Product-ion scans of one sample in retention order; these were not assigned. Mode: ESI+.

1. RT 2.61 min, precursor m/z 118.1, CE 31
```
72.1(1.000)
```

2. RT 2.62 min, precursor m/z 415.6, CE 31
```
249.1(0.068)
327.2(0.121)
329.2(0.147)
330.3(0.090)
338.5(0.081)
340.2(0.068)
342.3(0.076)
354.8(0.207)
356.0(1.000)
357.0(0.131)
358.2(0.085)
368.4(0.080)
370.3(0.091)
372.2(0.129)
378.0(0.078)
379.2(0.069)
384.3(0.083)
385.3(0.127)
387.1(0.092)
388.0(0.088)
392.7(0.092)
396.3(0.220)
397.2(0.659)
398.1(0.477)
399.2(0.456)
401.4(0.148)
406.0(0.256)
407.0(0.111)
```

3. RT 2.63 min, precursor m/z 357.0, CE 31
```
340.1(1.000)
```

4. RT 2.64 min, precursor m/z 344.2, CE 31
```
327.2(1.000)
```

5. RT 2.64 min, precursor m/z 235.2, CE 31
```
86.1(1.000)
87.1(0.045)
```

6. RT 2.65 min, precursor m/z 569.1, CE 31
```
185.1(0.022)
194.3(0.024)
223.1(1.000)
224.2(0.130)
410.4(0.021)
447.4(0.110)
448.3(0.028)
468.6(0.030)
502.0(0.030)
510.9(0.175)
513.7(0.036)
516.8(0.140)
529.9(0.022)
536.1(0.078)
539.3(0.055)
546.4(0.043)
547.4(0.025)
548.6(0.034)
557.0(0.133)
557.8(0.037)
```

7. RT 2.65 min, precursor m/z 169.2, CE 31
```
150.2(0.385)
151.1(1.000)
152.1(0.036)
```

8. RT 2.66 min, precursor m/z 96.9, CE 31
```
55.1(0.110)
69.1(1.000)
70.0(0.021)
79.2(0.466)
97.1(0.081)
```

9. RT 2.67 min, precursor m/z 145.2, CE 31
```
85.1(1.000)
86.1(0.065)
99.1(0.029)
103.1(0.056)
127.0(0.532)
```

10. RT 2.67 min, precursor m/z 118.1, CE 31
```
72.1(1.000)
```

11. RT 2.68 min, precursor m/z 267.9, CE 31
```
124.1(0.207)
126.2(0.271)
151.1(0.144)
168.2(0.114)
182.1(0.609)
208.4(0.133)
209.2(0.157)
210.3(0.125)
211.2(1.000)
212.2(0.194)
221.1(0.270)
222.1(0.205)
223.2(0.113)
224.2(0.281)
225.2(0.133)
230.6(0.115)
235.1(0.166)
237.1(0.231)
238.1(0.429)
239.2(0.335)
240.1(0.270)
249.1(0.845)
250.1(0.651)
251.0(0.936)
252.0(0.163)
253.0(0.213)
258.0(0.152)
259.0(0.182)
```

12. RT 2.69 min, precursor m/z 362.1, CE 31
```
344.1(1.000)
```

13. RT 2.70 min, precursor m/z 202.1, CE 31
```
154.1(0.048)
155.1(0.302)
156.0(1.000)
157.1(0.042)
183.9(0.033)
184.9(0.100)
```

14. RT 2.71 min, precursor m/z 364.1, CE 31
```
345.2(0.508)
346.1(1.000)
```

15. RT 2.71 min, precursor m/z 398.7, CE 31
```
244.1(0.177)
246.0(0.138)
249.5(0.212)
262.0(0.140)
266.2(0.135)
267.3(0.183)
272.7(0.318)
307.9(0.266)
313.3(0.211)
320.7(0.131)
328.2(0.207)
334.4(0.145)
338.1(0.177)
339.3(0.323)
341.3(0.506)
343.6(0.374)
348.1(0.145)
352.3(1.000)
353.8(0.266)
354.5(0.184)
366.3(0.399)
369.8(0.208)
371.5(0.576)
375.6(0.201)
380.3(0.418)
381.2(0.451)
383.7(0.155)
390.9(0.281)
```

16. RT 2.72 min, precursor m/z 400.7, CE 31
```
154.1(0.105)
155.1(0.030)
156.1(0.062)
196.2(0.066)
199.2(0.040)
200.1(1.000)
201.0(0.200)
202.1(0.779)
261.2(0.023)
308.3(0.024)
316.4(0.040)
327.2(0.032)
328.3(0.035)
339.2(0.034)
340.3(0.032)
341.3(0.048)
342.5(0.059)
354.3(0.026)
355.4(0.047)
356.3(0.034)
357.3(0.023)
371.5(0.025)
372.4(0.039)
373.3(0.037)
381.2(0.063)
382.2(0.115)
383.3(0.116)
384.3(0.035)
```

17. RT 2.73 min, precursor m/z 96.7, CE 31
```
55.1(0.530)
69.0(1.000)
79.2(0.252)
80.0(0.445)
82.1(0.185)
```

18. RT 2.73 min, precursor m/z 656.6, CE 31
```
245.2(0.026)
416.2(0.035)
528.2(0.021)
545.3(0.023)
546.2(0.028)
563.2(0.048)
569.2(0.027)
591.2(0.033)
595.5(0.255)
619.2(0.021)
623.1(0.058)
623.8(0.025)
630.3(0.035)
632.8(0.025)
636.7(0.041)
638.7(0.022)
639.3(0.021)
643.1(0.095)
644.1(0.054)
644.8(1.000)
647.5(0.079)
```

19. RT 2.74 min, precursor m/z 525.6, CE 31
```
156.2(0.025)
181.2(0.029)
217.1(0.107)
245.0(0.252)
246.1(0.030)
319.2(0.048)
323.1(0.027)
341.2(0.024)
346.6(0.024)
359.1(0.039)
416.2(0.057)
427.3(0.108)
472.8(0.021)
476.6(0.073)
479.3(0.037)
484.0(1.000)
495.3(0.031)
498.8(0.032)
500.1(0.045)
501.0(0.025)
502.7(0.022)
506.6(0.061)
511.1(0.087)
511.7(0.663)
513.3(0.023)
514.8(0.242)
515.9(0.174)
518.3(0.033)
```

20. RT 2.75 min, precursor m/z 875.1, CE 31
```
416.3(0.112)
551.4(0.086)
606.4(0.100)
664.1(0.451)
665.1(0.139)
673.3(0.113)
674.3(0.107)
691.4(0.197)
721.1(0.117)
755.5(0.125)
787.7(0.118)
789.0(0.150)
793.6(0.442)
817.0(0.167)
817.7(0.141)
823.2(1.000)
824.2(0.148)
826.1(0.160)
829.3(0.205)
830.6(0.244)
831.5(0.085)
836.3(0.361)
836.9(0.178)
853.3(0.335)
857.5(0.125)
862.7(0.358)
863.3(0.360)
864.0(0.093)
```

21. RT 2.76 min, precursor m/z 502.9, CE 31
```
177.1(0.256)
178.2(0.027)
205.0(0.275)
333.1(0.135)
334.2(0.022)
350.3(0.022)
447.4(1.000)
448.7(0.031)
449.3(0.039)
450.5(0.024)
451.8(0.872)
484.0(0.055)
485.1(0.021)
488.6(0.033)
493.9(0.062)
```

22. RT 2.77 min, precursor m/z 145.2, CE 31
```
85.1(1.000)
86.2(0.061)
99.1(0.034)
103.1(0.048)
127.0(0.491)
```

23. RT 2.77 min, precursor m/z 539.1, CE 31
```
377.2(1.000)
```

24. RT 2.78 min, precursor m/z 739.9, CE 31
```
235.2(0.184)
236.2(0.039)
263.1(0.203)
449.3(0.062)
569.5(0.084)
578.1(0.064)
586.9(0.053)
640.2(0.042)
644.7(1.000)
645.6(0.113)
664.1(0.145)
665.1(0.072)
669.6(0.213)
670.3(0.120)
674.4(0.831)
675.4(0.088)
676.4(0.045)
681.7(0.358)
682.4(0.095)
687.3(0.252)
688.1(0.041)
692.2(0.060)
693.3(0.051)
694.3(0.102)
699.0(0.149)
701.5(0.064)
702.2(0.043)
704.2(0.046)
```

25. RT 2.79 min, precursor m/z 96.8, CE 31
```
55.1(0.440)
68.1(0.262)
69.2(1.000)
70.2(0.088)
79.0(0.173)
96.8(0.146)
```

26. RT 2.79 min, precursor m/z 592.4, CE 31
```
190.3(0.036)
235.1(0.268)
263.0(0.251)
264.0(0.055)
334.1(0.038)
425.8(0.048)
426.4(0.075)
434.6(0.049)
439.9(0.057)
440.6(0.035)
447.2(0.033)
448.6(0.134)
449.3(0.127)
483.9(1.000)
495.5(0.043)
503.7(0.078)
504.4(0.070)
511.5(0.348)
512.8(0.084)
513.5(0.070)
515.8(0.126)
536.1(0.036)
552.7(0.086)
559.1(0.049)
566.9(0.150)
567.6(0.074)
569.6(0.102)
581.6(0.062)
```

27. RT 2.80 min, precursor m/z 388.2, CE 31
```
371.2(1.000)
```

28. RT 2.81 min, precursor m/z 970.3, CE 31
```
891.2(0.193)
897.2(0.377)
900.8(0.181)
913.9(0.177)
916.7(0.217)
917.6(0.279)
919.4(0.147)
920.4(0.160)
922.8(0.166)
925.9(0.598)
926.7(0.338)
929.4(0.867)
930.3(0.399)
934.7(0.145)
936.6(0.231)
937.4(0.229)
938.5(0.152)
940.1(0.307)
940.7(0.634)
943.6(1.000)
944.5(0.942)
947.4(0.582)
954.1(0.305)
955.3(0.201)
957.5(0.259)
958.1(0.242)
959.1(0.193)
959.7(0.235)
```

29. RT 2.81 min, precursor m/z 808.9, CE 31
```
630.9(0.091)
691.2(0.067)
708.4(0.080)
709.2(0.100)
763.8(0.096)
767.3(0.110)
769.2(0.065)
770.2(0.131)
771.7(0.126)
772.6(0.152)
775.1(0.223)
776.2(0.216)
778.6(0.100)
779.7(0.087)
780.7(0.253)
781.9(0.230)
783.6(0.316)
784.3(0.195)
785.6(0.135)
786.9(1.000)
789.3(0.213)
790.1(0.112)
791.2(0.093)
793.8(0.084)
795.1(0.268)
796.4(0.115)
798.4(0.312)
799.8(0.150)
```

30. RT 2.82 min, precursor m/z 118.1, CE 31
```
72.1(1.000)
```

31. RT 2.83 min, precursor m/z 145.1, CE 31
```
85.1(1.000)
86.1(0.061)
99.2(0.039)
103.2(0.045)
127.0(0.498)
```

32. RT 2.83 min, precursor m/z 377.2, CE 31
```
243.1(1.000)
244.2(0.112)
359.2(0.128)
360.2(0.028)
```

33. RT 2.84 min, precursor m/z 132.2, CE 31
```
86.1(1.000)
```

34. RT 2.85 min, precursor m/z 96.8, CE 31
```
53.3(0.032)
55.1(0.423)
69.0(1.000)
79.2(0.685)
```

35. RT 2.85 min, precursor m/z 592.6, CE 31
```
217.1(0.077)
245.0(0.167)
416.2(0.076)
484.0(0.092)
518.2(0.044)
522.6(0.026)
526.9(0.092)
528.0(0.037)
531.4(0.279)
536.0(0.043)
545.1(0.028)
546.3(0.054)
550.4(0.027)
553.3(0.065)
554.8(0.025)
558.7(0.058)
559.4(1.000)
562.1(0.039)
563.1(0.102)
564.2(0.042)
571.2(0.043)
572.4(0.026)
573.4(0.029)
575.6(0.057)
576.9(0.194)
579.2(0.367)
583.4(0.543)
584.4(0.041)
```

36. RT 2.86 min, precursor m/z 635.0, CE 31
```
245.0(0.100)
286.3(0.058)
415.1(0.063)
483.8(0.130)
511.4(0.040)
529.3(0.082)
536.0(0.095)
553.5(0.210)
559.4(1.000)
569.0(0.171)
570.3(0.046)
583.4(0.047)
587.9(0.246)
588.7(0.135)
590.4(0.122)
592.4(0.375)
596.0(0.536)
596.7(0.334)
600.5(0.053)
601.9(0.360)
602.7(0.060)
603.7(0.044)
605.8(0.117)
609.9(0.081)
619.4(0.049)
621.8(0.132)
625.9(0.156)
626.8(0.041)
```

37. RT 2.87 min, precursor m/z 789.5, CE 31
```
416.2(0.186)
527.2(0.185)
536.1(0.288)
546.1(0.206)
563.1(0.285)
592.9(0.180)
656.4(0.162)
661.1(0.155)
670.0(0.182)
673.3(0.240)
674.3(0.339)
691.3(0.464)
702.2(0.415)
708.1(1.000)
724.9(0.324)
725.6(0.231)
739.6(0.155)
743.7(0.598)
745.1(0.513)
745.8(0.231)
750.9(0.506)
751.6(0.189)
754.8(0.170)
760.7(0.209)
761.4(0.163)
771.8(0.249)
777.4(0.913)
778.1(0.987)
```

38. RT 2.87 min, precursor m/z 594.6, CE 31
```
245.1(0.216)
315.3(0.095)
415.3(0.095)
416.1(0.094)
460.3(0.429)
461.0(0.250)
507.9(0.257)
516.0(0.158)
524.4(0.158)
529.3(0.102)
532.0(0.340)
537.3(0.106)
543.4(0.080)
545.5(0.104)
553.8(0.099)
557.4(0.470)
558.0(0.101)
559.6(0.244)
560.2(0.827)
561.0(0.105)
563.3(0.084)
564.2(0.114)
569.1(0.124)
575.3(0.090)
577.5(0.106)
579.9(0.297)
583.0(0.156)
584.3(1.000)
```

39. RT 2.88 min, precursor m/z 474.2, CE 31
```
217.1(0.022)
245.1(0.083)
259.6(0.042)
268.4(0.086)
282.1(0.028)
290.7(0.036)
328.8(0.062)
332.1(0.051)
333.0(0.023)
337.6(0.218)
346.2(0.651)
347.2(0.042)
415.5(0.020)
416.2(0.076)
417.2(0.049)
419.8(1.000)
420.7(0.032)
443.0(0.027)
447.4(0.120)
449.4(0.038)
451.0(0.030)
451.8(0.029)
456.2(0.028)
459.8(0.031)
463.8(0.072)
```

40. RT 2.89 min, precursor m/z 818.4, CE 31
```
377.2(0.135)
460.1(0.115)
461.3(0.131)
478.1(0.177)
542.2(0.096)
559.2(0.302)
560.1(0.135)
569.4(0.083)
577.3(0.170)
630.3(0.182)
644.6(0.748)
645.3(0.307)
648.1(0.117)
681.5(0.234)
682.2(0.105)
687.2(0.143)
687.9(0.151)
736.6(0.237)
755.5(0.623)
756.4(0.139)
763.7(0.361)
768.1(0.901)
768.7(0.875)
769.7(0.109)
787.6(0.083)
793.6(1.000)
796.2(0.087)
805.2(0.250)
```

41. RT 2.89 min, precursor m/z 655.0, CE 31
```
201.1(0.054)
278.1(0.033)
377.3(0.032)
478.2(0.086)
483.8(0.159)
511.3(0.040)
515.9(0.026)
532.5(0.037)
552.6(0.047)
559.2(0.073)
560.2(0.027)
567.5(0.030)
577.2(0.066)
578.3(0.025)
595.6(0.053)
606.5(0.032)
611.3(0.021)
614.7(0.049)
615.4(0.031)
623.3(0.027)
627.7(0.050)
630.2(0.045)
631.2(0.028)
632.5(0.036)
642.9(0.030)
644.0(0.022)
644.8(1.000)
645.9(0.041)
```

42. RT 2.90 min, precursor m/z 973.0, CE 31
```
896.4(0.144)
899.7(0.190)
910.6(0.127)
917.3(0.214)
919.5(0.302)
924.0(0.148)
925.3(0.191)
928.9(0.528)
929.7(0.145)
930.6(0.206)
932.4(0.813)
933.5(0.195)
936.3(0.174)
938.8(0.145)
940.0(0.259)
941.0(0.153)
942.7(0.380)
943.6(0.635)
944.5(0.246)
946.6(1.000)
947.4(0.213)
950.1(0.245)
953.4(0.130)
956.9(0.239)
959.1(0.172)
960.2(0.311)
961.1(0.235)
962.3(0.268)
```

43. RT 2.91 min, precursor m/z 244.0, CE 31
```
198.0(1.000)
199.0(0.068)
226.9(0.101)
```

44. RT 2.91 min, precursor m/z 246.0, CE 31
```
199.1(0.104)
200.0(1.000)
201.1(0.057)
228.9(0.111)
```

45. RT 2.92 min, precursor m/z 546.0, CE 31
```
173.3(0.082)
201.2(0.087)
277.9(0.104)
316.2(0.066)
324.8(0.109)
377.2(0.075)
409.7(0.064)
442.5(0.154)
446.9(0.099)
453.8(0.099)
476.5(0.465)
478.1(0.203)
483.9(1.000)
484.6(0.147)
495.2(0.073)
499.1(0.160)
502.3(0.207)
504.0(0.123)
511.5(0.560)
512.2(0.139)
515.9(0.886)
521.9(0.495)
523.1(0.131)
525.4(0.489)
529.2(0.184)
532.0(0.091)
532.7(0.396)
536.2(0.762)
```

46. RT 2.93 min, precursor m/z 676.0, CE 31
```
235.1(0.455)
263.1(0.544)
334.2(0.108)
430.0(0.062)
431.0(0.060)
449.1(0.172)
484.1(0.111)
536.0(0.095)
559.4(1.000)
560.2(0.137)
578.2(0.220)
583.8(0.053)
592.6(0.097)
593.6(0.071)
596.2(0.524)
596.9(0.098)
601.9(0.248)
605.8(0.265)
606.7(0.118)
610.1(0.740)
630.7(0.056)
635.2(0.165)
641.6(0.123)
651.1(0.313)
661.2(0.059)
663.8(0.138)
664.4(0.230)
667.0(0.134)
```

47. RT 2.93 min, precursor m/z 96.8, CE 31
```
55.3(0.354)
59.1(0.068)
67.2(0.113)
69.2(1.000)
79.2(0.240)
```

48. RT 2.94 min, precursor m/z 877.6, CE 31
```
513.2(0.135)
518.0(0.481)
600.2(0.159)
649.7(0.344)
665.6(0.486)
684.1(0.145)
693.0(0.259)
693.8(0.714)
699.2(0.234)
717.0(0.324)
726.0(0.315)
726.6(1.000)
727.4(0.153)
749.2(0.158)
783.5(0.165)
791.9(0.831)
793.0(0.123)
805.7(0.173)
818.8(0.133)
824.9(0.534)
830.7(0.475)
831.3(0.509)
832.8(0.423)
833.8(0.158)
840.6(0.176)
841.3(0.151)
852.4(0.110)
863.7(0.236)
```

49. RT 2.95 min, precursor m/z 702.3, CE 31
```
396.3(0.044)
414.1(0.037)
495.2(0.042)
509.6(0.030)
513.2(0.072)
518.0(0.202)
567.7(0.087)
582.5(0.031)
592.3(0.070)
599.9(0.096)
631.4(0.038)
641.8(0.060)
644.3(0.062)
649.7(0.111)
658.1(0.029)
660.5(0.043)
661.5(0.055)
664.4(0.083)
665.3(1.000)
666.2(0.538)
667.1(0.097)
678.6(0.065)
682.4(0.165)
683.8(0.089)
684.6(0.043)
687.4(0.139)
690.7(0.029)
693.4(0.135)
```

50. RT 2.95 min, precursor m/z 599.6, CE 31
```
181.2(0.033)
217.2(0.068)
244.9(0.183)
246.0(0.027)
319.3(0.025)
359.2(0.038)
398.1(0.026)
416.1(0.043)
493.2(0.081)
527.9(0.039)
533.9(0.086)
534.9(0.031)
538.5(0.318)
539.6(0.022)
545.1(0.028)
546.3(0.060)
550.3(0.035)
560.5(0.027)
562.6(0.091)
563.3(0.102)
565.5(0.033)
568.7(1.000)
569.6(0.107)
579.6(0.034)
580.5(0.021)
581.7(0.037)
586.2(0.377)
590.5(0.365)
```

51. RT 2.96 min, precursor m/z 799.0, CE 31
```
416.1(0.119)
518.4(0.138)
546.2(0.177)
550.1(0.307)
563.1(0.229)
606.7(0.179)
673.4(0.183)
674.4(0.191)
675.3(0.219)
679.5(0.214)
691.3(0.265)
711.1(0.157)
711.7(0.218)
717.3(0.468)
718.2(0.297)
738.9(0.134)
739.5(0.199)
740.5(0.117)
752.7(0.278)
754.0(0.193)
754.8(0.469)
760.5(0.199)
763.9(0.155)
780.9(0.142)
781.8(0.149)
783.6(0.147)
786.9(1.000)
787.6(0.490)
```

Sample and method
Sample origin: Rattus norvegicus
Acquired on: Thermo Q Exactive Orbitrap
Sample: method: positive mode, reversed phase C18-PFP; material: brain tissue; chromatography: Reversed phase; ACE Excel 2 C18-PFP (100 x 2.1mm, 2um)
Study: Cocaine administration and withdrawal
